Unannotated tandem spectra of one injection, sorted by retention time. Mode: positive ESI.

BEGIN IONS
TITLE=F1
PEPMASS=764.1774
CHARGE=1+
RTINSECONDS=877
625.0596 3
656.0225 3
657.0176 15
713.0675 5
729.0723 18
745.7388 6
747.0248 100
END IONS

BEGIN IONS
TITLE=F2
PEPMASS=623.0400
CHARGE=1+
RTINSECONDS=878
147.0655 16
149.0447 24
221.0842 5
400.9844 12
460.9509 7
534.9692 100
END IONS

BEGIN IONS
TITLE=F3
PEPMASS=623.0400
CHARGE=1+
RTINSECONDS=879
400.9321 13
460.8968 8
534.8835 100
END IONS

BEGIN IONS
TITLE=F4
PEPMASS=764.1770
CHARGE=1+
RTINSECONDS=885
581.2333 3
625.0760 5
656.1678 4
657.1782 15
704.4507 7
713.1174 6
729.0785 41
745.3023 7
746.9857 100
END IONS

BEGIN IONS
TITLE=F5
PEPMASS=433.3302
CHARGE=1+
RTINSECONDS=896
99.1133 17
127.0976 74
141.0966 75
149.0306 43
275.1746 100
288.3481 9
289.1526 96
293.1671 26
307.2510 20
320.9182 12
322.8789 10
342.9707 5
344.1284 4
345.0255 13
375.0747 3
415.3378 8
416.3208 9
END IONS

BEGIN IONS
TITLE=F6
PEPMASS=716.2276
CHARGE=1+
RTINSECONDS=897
147.0654 5
149.0447 10
207.0324 5
221.0842 5
223.0634 13
225.0427 7
237.0791 62
266.9987 19
281.0509 31
285.0092 18
299.0615 12
341.0172 56
355.0697 100
359.0280 23
371.1007 6
429.0878 16
END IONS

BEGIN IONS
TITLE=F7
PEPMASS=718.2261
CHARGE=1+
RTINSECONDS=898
281.0729 5
282.9902 3
297.0242 6
299.0225 5
355.0435 12
356.0340 7
357.0092 15
371.0344 13
372.0619 8
373.0776 17
429.0936 35
430.1080 29
431.0500 72
445.0422 17
446.1221 14
447.0475 37
521.0717 6
653.1331 13
668.1993 18
669.1092 100
683.0966 62
END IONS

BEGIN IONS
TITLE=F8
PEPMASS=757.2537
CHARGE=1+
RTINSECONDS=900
311.0876 34
379.4140 39
430.9968 34
469.6505 55
509.8807 28
514.4808 73
523.4669 30
565.2955 49
572.2474 27
599.6161 33
625.4927 24
641.8422 43
658.5252 27
667.5016 35
671.1946 49
672.0042 70
675.1901 94
694.1764 86
696.3157 30
697.3088 100
698.6799 47
704.5616 42
716.8266 27
738.7128 84
739.6178 53
740.6444 64
750.3582 31
752.3481 48
END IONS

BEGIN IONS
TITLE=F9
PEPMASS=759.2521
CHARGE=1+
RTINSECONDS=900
281.0582 47
298.9651 27
314.8445 30
341.9022 40
393.7445 23
445.2291 34
479.1377 21
503.1979 35
520.4977 19
521.3906 40
537.2332 14
553.0759 31
583.4126 21
597.6381 19
614.6857 48
615.8521 35
617.5304 46
642.3672 14
660.8265 16
671.5717 30
672.6462 19
673.5933 44
684.9954 36
696.0884 21
698.7172 40
700.9655 39
740.6198 25
741.7838 100
END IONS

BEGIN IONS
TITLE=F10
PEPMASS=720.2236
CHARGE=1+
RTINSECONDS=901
283.0462 4
299.0182 5
355.1481 5
356.0253 4
357.0851 12
358.0568 6
359.0766 7
371.1266 4
372.1416 4
373.0663 13
374.0775 7
375.1315 7
429.1068 6
430.1188 16
431.0677 50
432.0930 30
433.0532 43
446.1803 4
447.1106 22
448.0737 15
449.0922 22
523.1768 4
654.5471 5
655.1854 13
670.4214 21
671.1912 100
684.4851 6
685.1981 61
END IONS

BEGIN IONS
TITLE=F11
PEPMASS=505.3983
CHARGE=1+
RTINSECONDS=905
220.9795 13
281.1271 49
282.0627 12
283.0713 71
299.0681 14
301.1943 16
341.1309 9
343.0577 12
401.0224 8
415.1917 8
417.0995 39
420.0493 15
420.9395 13
428.4217 7
431.3114 7
433.5047 7
445.1681 13
446.0669 7
447.0948 10
451.2622 6
469.3122 8
475.5072 12
486.7372 25
487.4988 82
488.4065 26
489.1230 64
496.8536 100
497.4581 7
END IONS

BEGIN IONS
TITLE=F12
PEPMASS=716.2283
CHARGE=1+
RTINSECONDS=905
147.0652 6
149.0448 8
207.0322 5
221.0841 6
223.0634 14
225.0424 7
237.0792 62
266.9989 17
281.0509 29
285.0094 18
299.0617 11
311.0975 3
341.0173 57
355.0698 100
359.0284 23
371.1009 6
429.0883 15
END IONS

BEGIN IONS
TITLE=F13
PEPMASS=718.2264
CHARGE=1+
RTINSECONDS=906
281.0747 4
283.1144 4
297.1007 5
299.1476 5
355.1615 11
356.1851 6
357.0762 13
371.0912 12
372.1055 7
373.1052 15
429.0957 30
430.0944 24
431.0950 67
445.0953 13
446.1484 11
447.1183 33
521.2157 6
653.1808 13
667.7433 4
669.0695 100
683.1987 61
END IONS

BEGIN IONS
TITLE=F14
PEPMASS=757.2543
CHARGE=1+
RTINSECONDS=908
184.0866 44
310.9387 41
366.2119 31
388.2343 24
483.7595 24
505.3510 26
602.6139 21
603.3707 58
615.5948 55
625.3953 58
633.5564 39
636.4599 23
639.8548 35
654.6663 29
669.8364 23
671.1367 24
671.8302 87
672.7277 80
680.4942 22
694.4346 38
696.7163 24
697.4781 100
698.4559 62
699.4396 23
700.3522 26
731.3619 22
739.3086 56
740.9008 43
END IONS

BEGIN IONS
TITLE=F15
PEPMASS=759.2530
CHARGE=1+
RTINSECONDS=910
184.1217 37
230.1331 37
281.1500 52
282.7628 25
428.9089 25
430.1753 76
477.3120 34
503.0506 39
504.2369 65
507.3718 27
542.8000 45
587.4066 25
617.6313 81
639.4891 25
643.4887 35
672.9529 46
673.7781 28
698.3655 27
699.5216 57
700.5187 62
710.0087 36
717.3326 33
722.6267 31
723.5836 51
735.3815 38
740.5784 57
741.5240 100
742.5308 36
END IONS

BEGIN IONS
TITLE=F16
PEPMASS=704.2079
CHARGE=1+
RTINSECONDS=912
149.0447 5
184.0730 4
207.0324 7
223.0635 31
225.0439 10
266.9989 18
281.0509 33
285.0093 20
299.0616 14
341.0173 30
355.0697 100
359.0281 12
371.1004 5
429.0888 7
END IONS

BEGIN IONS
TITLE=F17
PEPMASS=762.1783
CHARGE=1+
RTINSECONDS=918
147.0655 16
149.0447 27
184.0733 53
185.0771 6
221.0845 11
281.0508 4
400.9825 13
460.9505 21
534.9693 100
658.4192 4
END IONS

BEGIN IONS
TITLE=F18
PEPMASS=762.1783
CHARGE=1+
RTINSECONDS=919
623.0925 15
639.0794 8
655.0678 44
658.5180 4
677.4867 3
697.1641 4
702.5768 5
711.0905 20
727.1282 25
744.9880 100
745.6875 7
END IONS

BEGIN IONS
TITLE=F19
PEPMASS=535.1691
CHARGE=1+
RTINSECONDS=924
408.9364 5
417.0182 3
433.7360 5
453.2478 5
463.3402 10
474.4836 3
475.2727 14
476.7122 6
477.5022 10
492.0713 4
497.0120 5
499.1160 6
501.6739 3
503.1688 5
504.7640 6
516.5449 50
517.2587 100
518.1755 49
525.8101 6
526.9714 36
END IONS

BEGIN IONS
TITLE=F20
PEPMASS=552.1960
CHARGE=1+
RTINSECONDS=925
219.1598 12
221.0806 7
239.2401 16
240.2310 8
295.3486 35
296.2456 21
297.2257 10
345.4065 7
365.0419 6
371.1864 8
419.3621 7
435.8425 12
466.8977 34
470.2504 85
478.1486 8
491.3299 12
492.2652 17
493.1951 10
493.8204 22
495.2666 36
496.3021 47
508.2502 9
516.1994 19
533.5019 78
534.6691 100
535.3915 90
536.1732 8
543.0504 8
END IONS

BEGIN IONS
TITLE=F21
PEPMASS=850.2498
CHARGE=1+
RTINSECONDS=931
147.0647 5
149.0446 6
184.0730 3
207.0308 6
221.0837 3
223.0635 14
225.0421 7
266.9987 18
281.0511 36
285.0096 22
299.0613 15
341.0172 38
355.0698 100
359.0279 20
371.1011 4
415.0378 7
429.0868 7
END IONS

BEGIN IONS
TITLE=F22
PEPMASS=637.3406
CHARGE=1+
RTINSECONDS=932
243.0183 2
255.0782 3
281.1301 7
293.1298 2
297.1253 2
311.1409 13
337.1928 7
353.1880 2
367.2035 19
375.1122 7
385.2138 5
431.1746 47
449.1313 3
637.3436 100
END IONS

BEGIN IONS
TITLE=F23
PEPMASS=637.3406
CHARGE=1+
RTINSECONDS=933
311.1069 4
337.1793 4
353.1705 7
367.2158 12
375.0700 41
385.2041 4
417.1117 4
431.1309 100
581.2226 4
END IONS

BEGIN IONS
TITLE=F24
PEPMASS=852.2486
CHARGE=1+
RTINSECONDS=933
281.0427 8
283.0489 3
355.0457 30
356.0399 14
357.0225 24
371.0840 9
372.1029 5
373.0892 7
429.0684 6
430.0592 5
431.0543 9
445.0881 9
446.1572 7
447.0740 11
503.0568 5
504.0792 5
505.0855 11
521.1659 4
577.0475 4
578.2513 3
579.0921 7
801.1089 3
815.3078 6
817.0512 100
END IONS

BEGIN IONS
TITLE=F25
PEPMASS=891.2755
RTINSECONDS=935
270.9024 16
382.8246 16
412.8715 60
477.0655 17
490.9125 14
521.2521 19
524.2393 20
586.2342 13
609.7226 15
631.4591 100
638.2219 29
695.8184 18
746.8644 13
754.5042 14
805.4333 22
817.7328 30
827.4384 35
828.3947 14
830.5992 41
831.3329 36
832.3226 39
833.3199 19
843.7936 14
847.3672 17
848.0356 32
859.1910 13
861.6204 24
873.2122 92
END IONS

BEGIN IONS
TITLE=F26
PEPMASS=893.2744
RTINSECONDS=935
265.8368 6
287.1339 6
288.8455 5
355.1575 6
440.9637 7
449.0413 31
463.0971 6
557.1088 5
591.2471 10
599.4730 7
607.4224 100
632.5638 12
633.4880 6
650.3404 5
655.4851 24
712.7051 5
745.2610 6
748.3844 7
750.6614 6
776.2700 9
777.4113 10
809.0979 6
810.3400 23
815.8790 11
833.4294 12
837.6823 24
857.2502 4
860.9891 12
END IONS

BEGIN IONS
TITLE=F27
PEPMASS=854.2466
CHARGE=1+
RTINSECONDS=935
281.1430 3
283.0531 5
355.0659 11
356.0612 12
357.0641 32
358.0242 12
359.1283 8
371.1136 6
372.1873 4
373.1869 8
374.1581 3
374.9981 3
430.0871 5
431.1392 7
432.1430 4
447.2119 9
448.0730 5
449.1063 4
504.3268 4
505.2037 10
506.1190 6
507.1577 6
579.1725 5
580.2692 4
581.0663 4
802.9313 3
817.6924 7
819.1070 100
END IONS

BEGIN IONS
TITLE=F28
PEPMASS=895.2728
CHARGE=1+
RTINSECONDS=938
184.0110 100
283.0456 29
287.0027 7
295.2136 5
318.8357 5
449.0853 7
543.1345 12
601.4078 9
607.5545 8
608.3943 26
609.5509 11
613.6022 17
625.6492 11
635.5950 90
656.4625 27
697.5493 14
711.4997 5
714.5889 8
732.2103 5
810.5833 20
834.7874 19
836.3064 8
837.4344 8
838.5032 14
839.6183 15
858.5416 6
859.5357 20
877.2326 15
END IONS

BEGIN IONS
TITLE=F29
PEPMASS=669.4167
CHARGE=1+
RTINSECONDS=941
283.2437 3
355.3872 4
413.2355 5
443.2496 6
492.9688 6
521.4158 4
545.5444 7
548.0831 4
569.0434 3
580.3945 4
587.2599 6
597.3342 7
606.5992 4
609.3568 11
611.3019 100
611.9260 5
613.2754 5
632.5415 5
633.4568 8
634.2941 8
651.3663 39
657.4916 5
659.9600 8
660.9957 4
END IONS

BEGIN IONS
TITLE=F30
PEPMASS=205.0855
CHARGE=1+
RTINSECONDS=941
112.1012 23
121.9388 19
159.0760 22
184.0666 29
194.0461 24
205.0865 100
END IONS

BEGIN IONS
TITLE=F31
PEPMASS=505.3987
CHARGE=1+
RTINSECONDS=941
111.8645 16
147.0659 57
149.0450 100
149.0603 15
151.0415 31
213.2361 18
221.0834 24
223.0819 22
252.2495 17
270.9127 20
281.0507 65
282.0507 25
283.0480 94
299.0617 41
300.0650 22
301.0584 33
306.2656 16
328.9606 23
343.0169 30
346.9742 18
408.2571 15
417.0358 72
428.3994 17
END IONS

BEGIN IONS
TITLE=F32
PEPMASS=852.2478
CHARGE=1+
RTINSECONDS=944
281.0114 6
282.0497 5
283.0637 5
340.9417 6
354.9979 33
356.0208 20
357.0122 22
371.0290 8
372.0184 11
373.1594 9
429.0558 8
430.0910 4
431.0919 7
445.1268 8
446.2664 7
447.1579 6
503.0190 7
503.9538 5
505.0297 13
520.1535 3
576.9672 4
577.9771 4
579.0696 10
815.3807 7
816.9866 100
END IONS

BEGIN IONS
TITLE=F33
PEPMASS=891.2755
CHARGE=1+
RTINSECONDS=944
363.9799 24
524.4487 21
593.5339 29
631.4587 24
634.4500 17
637.3288 25
697.5779 81
698.6066 22
700.8508 19
720.1490 25
757.5421 44
760.3463 25
761.4845 43
770.5076 42
771.5601 54
788.3910 57
802.6513 28
809.3518 58
822.1335 23
828.6062 28
829.4932 28
830.6600 67
831.5538 100
845.5307 19
860.6774 28
861.3845 22
872.6505 43
874.6282 18
END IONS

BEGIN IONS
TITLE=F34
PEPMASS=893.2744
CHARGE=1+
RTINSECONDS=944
417.2900 20
419.2319 20
492.5201 48
493.4317 39
510.6918 14
607.3774 16
613.4581 16
627.5044 14
697.6011 96
698.6217 38
705.5504 14
747.6934 25
790.2073 23
792.4664 26
804.0309 89
808.3610 31
816.5439 100
817.5615 19
820.4620 17
832.4238 53
833.3817 35
834.5056 59
835.7077 32
849.2944 19
855.3966 25
856.5613 24
875.7129 16
876.7882 19
END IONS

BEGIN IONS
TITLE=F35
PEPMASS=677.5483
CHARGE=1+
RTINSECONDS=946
184.0732 100
185.0767 26
186.0774 12
END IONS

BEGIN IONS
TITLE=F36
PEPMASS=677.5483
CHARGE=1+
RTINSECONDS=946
184.0405 100
185.0443 23
186.0220 5
658.5464 11
659.6236 5
END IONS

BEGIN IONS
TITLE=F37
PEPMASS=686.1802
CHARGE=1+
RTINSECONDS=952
207.0324 9
223.0637 50
225.0430 13
266.9991 13
281.0511 56
285.0096 14
297.0824 6
299.0618 22
341.0178 16
355.0700 100
359.0285 7
371.1013 4
429.0883 16
END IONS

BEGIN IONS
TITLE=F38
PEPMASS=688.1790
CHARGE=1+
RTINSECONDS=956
184.0734 5
207.0321 16
223.0635 78
224.0639 24
225.0576 31
226.0427 5
227.0385 6
266.9985 17
268.9956 9
281.0509 80
282.0512 28
283.0481 48
285.0093 19
286.0089 7
287.0067 7
297.0812 7
299.0608 28
300.0616 12
301.0585 20
341.0163 12
342.0186 9
343.0150 14
355.0698 89
356.0700 50
357.0673 100
429.0887 11
430.0898 9
431.0865 22
END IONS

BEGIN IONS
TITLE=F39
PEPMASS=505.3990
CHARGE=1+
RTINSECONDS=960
225.0941 8
281.3306 8
283.1162 10
329.2838 6
332.4015 8
339.2723 10
387.1394 7
393.1539 12
417.2764 10
420.0348 8
421.1893 15
422.3791 10
423.2340 7
445.0559 22
446.0688 20
447.0624 20
447.8438 15
457.2178 8
461.1552 6
463.4476 6
469.3679 14
476.9836 9
486.4796 19
487.5512 79
488.4590 31
489.1909 22
496.9240 100
497.5659 36
END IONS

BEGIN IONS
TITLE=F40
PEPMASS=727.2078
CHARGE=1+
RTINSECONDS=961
146.9817 100
184.0731 9
439.2209 3
521.4561 43
522.4586 12
541.4781 5
542.4820 7
543.4364 60
544.4351 15
667.4207 18
667.5206 3
668.4333 5
END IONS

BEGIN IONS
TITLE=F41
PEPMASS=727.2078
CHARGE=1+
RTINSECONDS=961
543.4437 12
544.4092 4
666.6696 7
667.4800 100
668.4520 42
END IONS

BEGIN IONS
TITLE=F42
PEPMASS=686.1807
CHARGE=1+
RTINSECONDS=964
184.0735 4
207.0322 10
223.0635 59
225.0429 15
266.9988 13
281.0510 66
285.0094 13
297.0819 6
299.0615 29
341.0175 16
355.0699 100
359.0281 7
371.1014 4
429.0882 19
END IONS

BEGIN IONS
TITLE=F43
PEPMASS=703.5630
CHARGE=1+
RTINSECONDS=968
184.1149 100
185.0174 20
186.0007 3
684.6019 13
685.5978 4
END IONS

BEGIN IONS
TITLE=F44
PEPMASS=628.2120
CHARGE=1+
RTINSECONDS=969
223.0777 6
225.0872 4
237.2823 3
265.3021 4
289.2355 3
339.3159 4
345.3271 10
355.1392 12
356.1434 9
357.0581 18
371.0965 63
372.1221 42
373.0965 100
431.2366 5
445.1522 18
446.0960 11
447.1138 48
521.1428 15
610.6031 8
611.5493 5
END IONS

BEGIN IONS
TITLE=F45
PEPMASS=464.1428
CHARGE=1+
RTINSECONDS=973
147.0655 8
149.0445 13
151.0415 4
223.0690 3
236.2376 3
326.9871 4
341.0188 17
342.0164 18
343.0149 100
359.0292 6
360.0292 7
361.0253 47
431.0867 29
END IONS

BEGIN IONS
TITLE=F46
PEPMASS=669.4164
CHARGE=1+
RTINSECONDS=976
610.7043 9
611.3300 100
649.9041 3
END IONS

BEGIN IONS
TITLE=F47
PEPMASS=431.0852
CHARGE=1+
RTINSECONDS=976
341.0581 23
342.0591 40
343.0193 100
360.0529 5
361.0072 12
END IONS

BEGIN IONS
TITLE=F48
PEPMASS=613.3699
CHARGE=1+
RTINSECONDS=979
444.1804 6
445.1830 9
499.2390 5
500.2424 44
501.2454 100
556.3044 5
557.3085 25
END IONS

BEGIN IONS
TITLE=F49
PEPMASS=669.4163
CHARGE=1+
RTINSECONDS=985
285.1339 3
327.0452 3
459.0269 4
479.5453 5
522.6319 4
551.9429 4
575.1497 4
610.7850 10
611.4880 100
625.2589 4
634.2482 4
650.3795 4
651.5400 12
661.0525 6
END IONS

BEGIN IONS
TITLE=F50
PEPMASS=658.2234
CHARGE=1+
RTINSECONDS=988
163.0604 7
237.0792 100
238.0799 31
239.0760 41
311.0980 5
313.0954 5
END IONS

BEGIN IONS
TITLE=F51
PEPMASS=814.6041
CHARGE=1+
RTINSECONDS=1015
146.9816 37
184.0730 18
513.2379 3
609.4870 21
631.4686 100
755.4612 12
END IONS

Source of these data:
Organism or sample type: Homo sapiens
Study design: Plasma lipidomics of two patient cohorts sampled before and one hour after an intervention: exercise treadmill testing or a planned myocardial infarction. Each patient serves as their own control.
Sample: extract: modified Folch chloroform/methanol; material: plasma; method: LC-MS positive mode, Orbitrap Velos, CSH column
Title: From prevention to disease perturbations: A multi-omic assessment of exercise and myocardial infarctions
